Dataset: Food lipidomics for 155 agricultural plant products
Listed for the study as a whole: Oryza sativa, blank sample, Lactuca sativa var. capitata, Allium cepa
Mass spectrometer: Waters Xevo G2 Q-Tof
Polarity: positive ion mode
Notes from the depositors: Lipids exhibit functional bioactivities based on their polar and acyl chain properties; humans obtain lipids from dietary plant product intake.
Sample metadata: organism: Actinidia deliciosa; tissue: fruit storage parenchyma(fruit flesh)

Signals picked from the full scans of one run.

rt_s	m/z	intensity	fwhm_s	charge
421	895.741	2.4e2	2	-
421	985.777	2.3e2	2	-
421	170.132	9.4e2	4	-
421	916.728	6.1e2	2	-
421	427.381	5.1e2	2	-
421	167.037	3.3e2	5	-
421	965.767	3.1e2	3	-
421	942.831	3.0e2	3	-
421	882.688	2.5e2	1	-
421	922.727	2.3e2	1	-
421	190.959	7.9e2	3	-
421	199.171	5.3e2	2	-
421	171.145	5.2e2	2	-
421	959.819	4.1e2	3	-
422	865.720	8.7e2	2	-
422	545.973	7.2e2	3	-
422	929.739	6.2e2	5	-
422	139.123	3.2e2	1	-
422	950.791	3.1e2	5	-
422	958.757	2.8e2	5	-
422	111.091	7.8e2	8	-
422	914.744	4.5e2	2	-
422	953.823	2.8e2	3	-
422	957.830	5.3e2	2	-
422	916.715	3.1e2	2	-
422	991.824	2.8e2	3	-
422	716.514	2.8e2	2	-
422	941.797	2.2e2	1	-
422	907.754	5.9e2	1	-
422	114.091	4.1e2	3	-
422	129.107	3.4e2	2	-
422	887.723	2.6e2	2	-
422	955.787	2.4e2	3	-
423	545.474	1.0e3	3	1
423	930.746	5.5e2	3	-
423	917.791	5.3e2	4	-
423	714.521	3.6e2	2	-
423	921.750	3.0e2	3	-
423	955.822	2.7e2	3	-
423	680.703	2.4e2	3	-
